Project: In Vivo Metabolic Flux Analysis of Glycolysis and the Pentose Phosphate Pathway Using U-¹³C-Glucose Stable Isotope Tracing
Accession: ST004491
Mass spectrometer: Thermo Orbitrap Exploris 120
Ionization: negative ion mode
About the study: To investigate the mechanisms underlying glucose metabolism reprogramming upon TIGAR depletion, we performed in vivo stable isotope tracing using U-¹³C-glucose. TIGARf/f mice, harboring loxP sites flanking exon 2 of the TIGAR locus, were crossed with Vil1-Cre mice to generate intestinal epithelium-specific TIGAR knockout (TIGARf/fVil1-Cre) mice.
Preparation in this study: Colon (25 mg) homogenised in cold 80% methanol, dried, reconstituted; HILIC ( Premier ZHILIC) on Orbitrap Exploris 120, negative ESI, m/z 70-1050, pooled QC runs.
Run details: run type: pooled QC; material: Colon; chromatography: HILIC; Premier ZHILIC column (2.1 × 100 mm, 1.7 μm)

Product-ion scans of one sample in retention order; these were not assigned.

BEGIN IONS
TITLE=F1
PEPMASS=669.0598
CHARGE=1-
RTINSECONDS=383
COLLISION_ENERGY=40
201.0713 499
202.0788 931
203.0872 999
218.9680 41
234.9480 78
235.9514 43
364.9957 47
END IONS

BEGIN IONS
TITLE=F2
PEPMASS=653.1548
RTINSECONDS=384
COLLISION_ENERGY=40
201.0714 520
202.0788 999
203.0872 939
END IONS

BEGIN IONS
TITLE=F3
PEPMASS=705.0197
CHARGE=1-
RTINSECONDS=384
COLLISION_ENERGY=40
201.0716 513
202.0788 984
203.0870 999
232.9529 83
399.9509 103
END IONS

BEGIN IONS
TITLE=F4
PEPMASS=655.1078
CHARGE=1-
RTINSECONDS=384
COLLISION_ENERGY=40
128.0353 47
201.0715 586
202.0788 999
203.0871 990
219.0833 43
306.0778 80
655.1052 111
END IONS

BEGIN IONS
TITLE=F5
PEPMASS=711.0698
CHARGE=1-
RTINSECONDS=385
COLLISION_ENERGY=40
201.0714 555
202.0788 945
203.0872 999
309.9964 68
END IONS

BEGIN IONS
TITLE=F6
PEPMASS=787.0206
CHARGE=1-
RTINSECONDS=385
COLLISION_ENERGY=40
201.0717 542
202.0788 999
203.0873 970
END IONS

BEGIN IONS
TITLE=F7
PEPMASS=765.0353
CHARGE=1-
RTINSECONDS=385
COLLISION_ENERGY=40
201.0714 626
202.0788 968
203.0871 999
END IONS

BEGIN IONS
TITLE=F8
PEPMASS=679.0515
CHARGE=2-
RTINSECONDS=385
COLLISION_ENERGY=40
201.0712 490
202.0788 982
203.0870 999
232.9541 62
END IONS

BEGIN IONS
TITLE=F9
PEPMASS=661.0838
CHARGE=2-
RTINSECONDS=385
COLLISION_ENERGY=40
124.0077 64
201.0717 466
202.0788 999
203.0869 968
END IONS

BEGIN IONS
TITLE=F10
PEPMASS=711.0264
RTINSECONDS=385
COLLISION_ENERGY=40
201.0712 493
202.0788 867
203.0869 999
209.9324 40
307.9844 62
309.9952 170
END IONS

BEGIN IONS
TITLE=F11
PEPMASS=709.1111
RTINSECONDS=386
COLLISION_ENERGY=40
96.9603 153
201.0714 491
202.0788 999
203.0868 933
306.0755 58
611.1446 49
673.0357 41
END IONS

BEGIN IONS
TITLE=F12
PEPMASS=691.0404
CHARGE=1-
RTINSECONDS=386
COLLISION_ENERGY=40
201.0715 504
202.0788 999
203.0873 973
END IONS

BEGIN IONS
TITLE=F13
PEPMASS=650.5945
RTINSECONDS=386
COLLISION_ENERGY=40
128.0361 72
183.0182 41
201.0714 594
202.0788 999
203.0872 943
232.9554 41
252.0394 80
342.0189 93
343.0190 72
344.0305 87
345.0355 66
633.1100 40
END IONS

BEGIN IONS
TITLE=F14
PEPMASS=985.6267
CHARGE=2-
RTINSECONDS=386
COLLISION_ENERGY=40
201.0714 576
202.0788 999
203.0874 987
END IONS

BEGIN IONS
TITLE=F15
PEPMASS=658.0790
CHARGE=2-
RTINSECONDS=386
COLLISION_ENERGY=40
201.0716 592
202.0788 970
203.0869 999
END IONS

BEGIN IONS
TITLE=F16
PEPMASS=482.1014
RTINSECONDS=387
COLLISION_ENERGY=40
128.0351 49
201.0713 596
202.0788 999
203.0867 992
306.0785 95
END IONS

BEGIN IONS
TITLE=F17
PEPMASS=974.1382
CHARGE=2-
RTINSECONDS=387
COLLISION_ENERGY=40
201.0713 536
202.0788 999
203.0869 974
END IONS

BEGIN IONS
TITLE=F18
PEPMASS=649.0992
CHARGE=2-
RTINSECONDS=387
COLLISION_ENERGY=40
201.0716 631
201.0934 57
202.0788 999
203.0873 981
END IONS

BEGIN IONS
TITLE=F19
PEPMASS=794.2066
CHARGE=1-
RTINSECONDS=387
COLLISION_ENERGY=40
201.0716 554
202.0788 999
203.0876 961
END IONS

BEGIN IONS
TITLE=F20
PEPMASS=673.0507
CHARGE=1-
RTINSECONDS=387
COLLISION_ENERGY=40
201.0713 555
202.0788 999
203.0873 991
238.9464 42
367.9905 63
END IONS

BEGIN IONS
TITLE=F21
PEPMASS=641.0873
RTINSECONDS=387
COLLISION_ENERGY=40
94.9972 64
201.0714 430
202.0788 894
203.0873 999
543.0571 47
END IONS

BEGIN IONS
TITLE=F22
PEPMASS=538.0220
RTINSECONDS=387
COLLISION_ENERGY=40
115.9111 55
184.9332 60
201.0715 539
202.0788 939
203.0872 999
232.9544 115
END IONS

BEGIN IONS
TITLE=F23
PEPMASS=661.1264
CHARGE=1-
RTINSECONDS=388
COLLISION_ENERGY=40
124.0074 50
201.0713 454
202.0788 951
203.0872 999
661.1354 41
END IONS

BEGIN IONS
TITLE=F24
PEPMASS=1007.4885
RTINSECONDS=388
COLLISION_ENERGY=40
201.0716 556
202.0788 910
203.0869 999
END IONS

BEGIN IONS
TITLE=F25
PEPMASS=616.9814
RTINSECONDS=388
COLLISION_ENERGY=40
78.9594 53
201.0714 509
202.0788 986
203.0870 999
440.9481 84
END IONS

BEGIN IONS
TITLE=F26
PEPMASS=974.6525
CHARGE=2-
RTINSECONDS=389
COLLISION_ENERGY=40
201.0716 405
202.0788 999
203.0873 936
END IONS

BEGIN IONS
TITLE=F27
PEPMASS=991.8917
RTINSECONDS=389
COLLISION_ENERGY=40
201.0714 495
202.0788 950
203.0870 999
END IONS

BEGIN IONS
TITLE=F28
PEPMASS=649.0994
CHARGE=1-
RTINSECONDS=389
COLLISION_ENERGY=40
128.0358 118
153.0671 40
165.9917 49
183.0182 139
197.0343 44
201.0714 553
202.0788 967
203.0871 999
209.0343 57
223.0138 43
237.0271 46
252.0396 170
254.0555 63
310.0442 160
342.0167 368
344.0321 304
376.0046 71
649.0994 305
END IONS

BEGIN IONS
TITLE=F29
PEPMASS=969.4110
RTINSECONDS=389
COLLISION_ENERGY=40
201.0715 507
202.0788 952
203.0869 999
END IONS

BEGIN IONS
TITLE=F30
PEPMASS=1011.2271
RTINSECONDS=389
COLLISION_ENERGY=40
201.0716 596
202.0788 999
202.1035 44
203.0875 909
END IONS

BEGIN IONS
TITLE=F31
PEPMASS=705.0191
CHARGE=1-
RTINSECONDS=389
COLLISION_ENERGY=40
201.0712 582
202.0788 981
203.0871 999
399.9536 86
END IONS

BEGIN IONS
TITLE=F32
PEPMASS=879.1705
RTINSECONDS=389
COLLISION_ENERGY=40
78.9595 42
201.0715 482
202.0788 929
203.0873 999
END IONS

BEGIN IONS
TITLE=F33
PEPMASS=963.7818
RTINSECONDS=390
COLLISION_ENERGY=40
201.0714 571
202.0788 984
203.0871 999
END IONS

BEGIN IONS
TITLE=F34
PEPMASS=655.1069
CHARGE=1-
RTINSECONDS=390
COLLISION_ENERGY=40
128.0358 85
167.0448 58
201.0713 507
202.0788 999
203.0871 979
306.0785 132
326.0447 43
655.1055 191
END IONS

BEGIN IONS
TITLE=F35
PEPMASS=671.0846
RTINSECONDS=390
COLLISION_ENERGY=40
128.0358 71
167.0442 41
201.0715 477
202.0788 946
203.0871 999
220.9634 45
234.9509 53
236.9471 96
272.0888 56
306.0769 115
328.0580 42
363.9940 59
365.9901 116
END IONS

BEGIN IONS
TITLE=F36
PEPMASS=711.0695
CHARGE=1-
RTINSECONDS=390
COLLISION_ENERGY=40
201.0716 396
202.0788 945
203.0870 999
209.9334 55
226.9590 54
309.9968 216
END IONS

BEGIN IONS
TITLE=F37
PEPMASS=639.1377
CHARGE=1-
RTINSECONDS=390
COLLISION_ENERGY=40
78.9593 63
128.0356 92
201.0714 536
201.0933 49
202.0788 999
203.0870 874
300.0834 52
306.0784 42
334.0713 91
639.1353 43
END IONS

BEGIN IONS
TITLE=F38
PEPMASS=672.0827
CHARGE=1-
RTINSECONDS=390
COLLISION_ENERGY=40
201.0718 555
202.0788 944
203.0872 999
306.0759 47
672.0726 89
END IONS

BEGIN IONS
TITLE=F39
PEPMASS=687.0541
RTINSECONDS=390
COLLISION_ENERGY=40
201.0715 519
202.0788 999
203.0867 899
306.0779 87
687.0571 50
END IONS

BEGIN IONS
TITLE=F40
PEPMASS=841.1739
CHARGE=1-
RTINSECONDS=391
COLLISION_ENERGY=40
201.0714 397
202.0788 945
203.0871 999
END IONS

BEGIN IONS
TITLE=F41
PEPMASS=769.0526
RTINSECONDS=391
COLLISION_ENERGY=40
201.0718 503
202.0788 956
203.0870 999
671.0756 66
END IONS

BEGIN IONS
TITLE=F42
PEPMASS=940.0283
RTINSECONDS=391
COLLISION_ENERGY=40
201.0720 418
202.0788 999
203.0873 945
END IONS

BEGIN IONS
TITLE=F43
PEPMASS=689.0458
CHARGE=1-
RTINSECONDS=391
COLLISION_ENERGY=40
184.9335 61
201.0718 424
202.0788 999
203.0871 973
216.9714 48
232.9537 107
383.9791 227
689.0507 46
END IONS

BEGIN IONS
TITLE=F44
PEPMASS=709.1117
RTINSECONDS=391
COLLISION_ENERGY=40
96.9604 95
201.0714 466
202.0788 999
203.0868 914
306.0770 51
344.0328 54
611.1425 40
END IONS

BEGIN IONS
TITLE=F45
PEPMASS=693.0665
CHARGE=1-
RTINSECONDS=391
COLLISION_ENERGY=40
201.0717 468
202.0788 998
203.0872 999
207.0399 44
326.0436 87
328.0594 104
END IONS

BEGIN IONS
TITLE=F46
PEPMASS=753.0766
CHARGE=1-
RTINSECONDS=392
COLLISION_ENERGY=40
201.0716 449
202.0788 969
203.0873 999
655.1017 83
END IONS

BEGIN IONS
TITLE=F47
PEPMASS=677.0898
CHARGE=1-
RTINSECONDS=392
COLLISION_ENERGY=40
201.0715 500
202.0788 820
203.0873 999
326.0440 45
328.0604 71
677.0917 64
END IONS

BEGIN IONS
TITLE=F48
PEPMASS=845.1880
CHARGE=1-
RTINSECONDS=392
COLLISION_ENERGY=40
201.0716 453
202.0788 999
203.0870 953
671.0725 55
END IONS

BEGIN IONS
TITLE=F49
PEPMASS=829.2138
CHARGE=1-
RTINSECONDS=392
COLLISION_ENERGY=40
201.0716 530
202.0788 962
203.0870 999
655.1046 48
END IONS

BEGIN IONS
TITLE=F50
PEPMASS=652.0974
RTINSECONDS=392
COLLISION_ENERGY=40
201.0714 521
202.0788 911
203.0870 999
END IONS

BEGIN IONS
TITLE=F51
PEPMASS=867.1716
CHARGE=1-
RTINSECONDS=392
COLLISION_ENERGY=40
201.0710 633
202.0788 999
203.0870 956
693.0480 50
END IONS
